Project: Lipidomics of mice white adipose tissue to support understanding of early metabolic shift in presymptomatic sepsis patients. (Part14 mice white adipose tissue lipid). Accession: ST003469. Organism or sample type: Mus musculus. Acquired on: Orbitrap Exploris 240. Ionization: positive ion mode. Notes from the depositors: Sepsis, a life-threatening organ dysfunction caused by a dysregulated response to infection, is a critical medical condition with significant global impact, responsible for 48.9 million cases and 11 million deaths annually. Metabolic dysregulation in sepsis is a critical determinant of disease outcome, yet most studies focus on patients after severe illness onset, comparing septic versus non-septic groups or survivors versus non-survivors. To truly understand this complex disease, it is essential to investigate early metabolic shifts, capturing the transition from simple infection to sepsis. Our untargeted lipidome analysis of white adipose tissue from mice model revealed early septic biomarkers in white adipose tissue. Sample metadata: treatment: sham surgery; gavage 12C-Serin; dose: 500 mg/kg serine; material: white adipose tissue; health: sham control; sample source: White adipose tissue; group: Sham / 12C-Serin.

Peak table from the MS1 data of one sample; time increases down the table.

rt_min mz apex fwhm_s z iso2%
0.89 298.082 1.3e6 4 - -
0.89 281.051 1.2e6 5 - -
0.89 227.022 9.2e5 3 - -
0.89 315.093 8.9e5 3 1 -
0.89 399.045 7.8e5 3 1 -
0.89 748.541 7.3e5 5 1 -
0.89 450.204 5.6e5 3 - -
0.89 251.128 5.0e5 3 - -
0.90 266.150 3.2e6 3 1 -
0.90 506.267 3.2e6 3 1 30
0.90 210.087 2.9e6 3 1 -
0.90 433.177 2.1e6 4 1 36
0.90 704.515 9.7e5 5 1 -
0.91 660.489 1.3e6 5 1 9
0.91 478.322 1.3e6 4 1 -
0.91 255.159 6.4e5 3 - -
0.92 616.463 1.6e6 5 1 8
0.94 572.437 1.8e6 5 1 6
0.95 528.411 2.0e6 5 1 7
0.96 512.415 5.0e5 5 1 -
0.97 484.384 2.1e6 5 1 -
0.97 514.358 5.8e5 4 2 -
0.98 492.345 7.5e5 4 2 -
0.98 280.263 5.8e5 4 1 -
0.99 440.358 1.9e6 8 1 -
0.99 447.099 1.2e6 9 1 35
0.99 470.332 1.1e6 3 2 -
0.99 762.557 8.5e5 5 1 12
0.99 922.631 6.0e5 5 1 16
0.99 425.775 5.3e5 6 2 -
1.00 878.605 1.4e6 3 1 12
1.00 429.089 1.3e6 9 1 23
1.00 718.531 1.3e6 5 1 10
1.00 448.319 1.1e6 3 2 -
1.00 487.092 6.6e5 9 - -
1.00 503.114 5.9e5 4 1 14
1.01 834.578 2.5e6 3 1 13
1.01 442.295 8.0e5 3 1 -
1.02 674.505 1.5e6 5 1 11
1.02 850.542 1.3e6 7 1 16
1.02 313.237 7.4e5 4 - -
1.03 790.552 4.3e6 4 1 12
1.03 630.479 1.8e6 5 1 9
1.03 376.306 6.9e5 3 - -
1.03 353.230 5.6e5 3 - -
1.05 746.526 6.5e6 4 1 10
1.05 510.168 1.1e6 8 1 -
1.06 586.453 2.3e6 5 1 -
1.06 357.049 1.3e6 5 1 -
1.06 355.284 1.1e6 5 - -
1.06 298.274 7.2e5 5 - -
1.06 359.029 6.1e5 9 - -
1.07 455.101 6.4e5 5 - -
1.08 248.059 7.5e6 4 - -
1.08 406.138 3.6e6 4 1 25
1.08 283.047 3.6e6 4 1 -
1.08 322.078 3.1e6 4 - -
1.08 542.426 2.9e6 5 1 -
1.08 229.001 2.1e6 4 - -
1.08 393.105 2.0e6 3 - -
1.08 209.102 1.4e6 3 - -
1.08 473.064 1.2e6 4 - -
1.08 209.012 1.1e6 3 - -
1.08 375.096 9.6e5 3 - -
1.08 397.098 9.5e5 3 - -
1.08 267.036 9.3e5 4 - -
1.08 250.056 6.8e5 5 - -
1.08 227.449 6.6e5 4 - -
1.08 285.010 6.0e5 6 - -
1.09 282.050 6.6e6 4 - -
1.09 207.032 4.4e6 4 - -
1.09 226.042 3.8e6 4 - -
1.09 227.040 3.2e6 3 - -
1.09 498.400 3.0e6 5 1 -
1.09 250.038 2.9e6 3 - -
1.09 341.109 2.7e6 4 1 -
1.09 203.086 2.6e6 3 - -
1.09 283.031 2.4e6 4 1 -
1.09 520.340 2.0e6 4 1 -
1.09 396.332 1.6e6 4 - -
1.09 228.022 1.2e6 3 - -
1.09 301.077 1.1e6 5 - -
1.09 448.185 1.1e6 5 1 31
1.09 420.154 1.0e6 5 - -
1.09 249.059 1.0e6 3 - -
1.09 229.019 9.9e5 4 - -
1.09 339.093 8.4e5 3 - -
1.09 208.032 7.4e5 3 - -
1.09 876.303 6.3e5 3 - -
1.09 252.017 6.0e5 5 - -
1.10 233.190 1.3e6 3 - -
1.10 874.092 9.9e5 4 - -
1.10 549.045 7.2e5 5 - -
1.10 876.092 6.0e5 4 - -
1.10 478.177 5.2e5 5 - -
1.11 454.374 2.5e6 5 1 -
1.11 335.279 1.4e6 4 - -
1.11 620.359 8.8e5 3 - -
1.12 688.521 9.3e5 5 1 -
1.12 332.331 8.5e5 3 - -
